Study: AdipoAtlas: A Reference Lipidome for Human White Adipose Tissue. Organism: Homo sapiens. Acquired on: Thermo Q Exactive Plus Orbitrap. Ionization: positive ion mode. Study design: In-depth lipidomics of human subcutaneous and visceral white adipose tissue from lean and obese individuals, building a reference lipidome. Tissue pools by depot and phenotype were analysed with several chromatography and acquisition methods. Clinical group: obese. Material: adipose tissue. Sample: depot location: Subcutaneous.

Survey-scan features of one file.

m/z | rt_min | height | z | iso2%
656.458 | 5.20 | 2.0e5 | 1 | -
755.495 | 5.23 | 5.0e5 | - | -
443.765 | 5.24 | 2.2e5 | - | -
504.368 | 5.25 | 2.5e5 | 3 | -
303.105 | 5.26 | 2.1e5 | - | -
194.154 | 5.26 | 2.0e5 | - | -
215.089 | 5.27 | 5.1e5 | - | -
298.150 | 5.27 | 3.4e5 | - | -
214.095 | 5.27 | 3.1e5 | - | -
153.114 | 5.27 | 3.0e5 | - | -
151.098 | 5.27 | 2.8e5 | - | -
166.086 | 5.27 | 2.2e5 | - | -
165.114 | 5.27 | 2.1e5 | - | -
216.094 | 5.28 | 2.8e5 | - | -
313.285 | 5.28 | 2.3e5 | - | -
160.023 | 5.28 | 1.9e5 | - | -
321.290 | 5.29 | 6.3e5 | 1 | -
214.085 | 5.29 | 4.6e5 | - | -
163.098 | 5.29 | 3.1e5 | - | -
414.762 | 5.29 | 2.4e5 | - | -
193.986 | 5.30 | 9.7e5 | - | -
425.753 | 5.30 | 2.1e5 | 2 | -
177.981 | 5.31 | 1.8e6 | - | -
214.095 | 5.32 | 3.3e5 | - | -
499.287 | 5.34 | 4.7e5 | 1 | -
175.975 | 5.35 | 2.3e5 | - | -
559.319 | 5.35 | 2.1e5 | - | -
628.427 | 5.36 | 5.6e5 | 1 | -
467.764 | 5.36 | 2.3e5 | 2 | -
214.084 | 5.37 | 3.7e5 | - | -
452.780 | 5.38 | 4.3e5 | - | -
210.059 | 5.39 | 8.4e5 | - | -
153.114 | 5.39 | 3.4e5 | - | -
182.032 | 5.40 | 9.0e5 | - | -
199.006 | 5.40 | 2.1e5 | - | -
198.997 | 5.41 | 2.1e5 | - | -
427.390 | 5.42 | 1.6e6 | 1 | -
452.278 | 5.42 | 7.9e5 | - | -
421.260 | 5.42 | 3.3e5 | 2 | -
200.201 | 5.42 | 1.9e5 | - | -
425.374 | 5.42 | 4.9e5 | 1 | -
500.331 | 5.42 | 3.2e5 | - | -
180.979 | 5.45 | 1.1e6 | - | -
193.002 | 5.49 | 2.4e5 | - | -
466.330 | 5.51 | 1.9e6 | - | -
214.084 | 5.51 | 4.9e5 | - | -
188.071 | 5.51 | 4.7e5 | - | -
198.997 | 5.51 | 2.1e5 | - | -
151.098 | 5.52 | 4.3e5 | - | -
194.118 | 5.52 | 2.3e5 | - | -
756.499 | 5.52 | 2.2e5 | - | -
269.126 | 5.53 | 3.0e5 | - | -
245.129 | 5.53 | 2.0e5 | - | -
464.314 | 5.54 | 1.3e6 | - | -
467.333 | 5.54 | 5.6e5 | - | -
399.358 | 5.56 | 2.1e6 | 1 | -
193.986 | 5.56 | 9.7e5 | - | -
465.317 | 5.56 | 3.1e5 | - | -
214.095 | 5.57 | 4.2e5 | - | -
199.006 | 5.57 | 1.9e5 | - | -
210.029 | 5.58 | 3.1e5 | - | -
421.340 | 5.58 | 2.3e5 | - | -
741.480 | 5.59 | 1.4e6 | - | -
452.314 | 5.59 | 3.2e5 | 1 | -
236.985 | 5.59 | 2.8e5 | - | -
156.981 | 5.59 | 1.9e5 | - | -
214.085 | 5.60 | 4.5e5 | - | -
519.043 | 5.60 | 3.1e5 | - | -
199.006 | 5.61 | 1.9e5 | - | -
741.981 | 5.62 | 9.7e5 | 1 | -
661.528 | 5.62 | 2.8e5 | - | -
519.378 | 5.62 | 2.0e5 | - | -
303.105 | 5.63 | 6.3e5 | 1 | -
460.280 | 5.63 | 2.8e5 | 1 | -
153.064 | 5.63 | 1.9e5 | - | -
298.150 | 5.64 | 8.3e5 | 1 | -
193.986 | 5.65 | 9.2e5 | - | -
224.128 | 5.65 | 2.8e5 | - | -
189.074 | 5.65 | 2.3e5 | - | -
566.428 | 5.66 | 2.5e5 | 1 | -
742.483 | 5.67 | 5.3e5 | - | -
177.981 | 5.68 | 1.6e6 | - | -
214.084 | 5.68 | 4.1e5 | - | -
421.260 | 5.69 | 5.4e5 | 2 | -
194.054 | 5.74 | 4.6e5 | - | -
393.309 | 5.74 | 4.0e5 | 1 | -
430.376 | 5.74 | 3.2e5 | - | -
268.264 | 5.74 | 2.0e5 | - | -
526.293 | 5.74 | 4.7e5 | 1 | -
196.052 | 5.74 | 4.6e5 | - | -
530.325 | 5.74 | 2.5e5 | - | -
202.180 | 5.75 | 3.9e5 | - | -
158.024 | 5.75 | 2.5e5 | - | -
181.026 | 5.76 | 6.9e5 | 1 | 52
214.085 | 5.76 | 4.4e5 | - | -
184.145 | 5.77 | 6.0e5 | 1 | 10
214.095 | 5.78 | 3.5e5 | - | -
152.102 | 5.79 | 1.1e6 | 1 | -
528.309 | 5.79 | 3.3e5 | 1 | -
150.105 | 5.80 | 1.2e6 | - | -
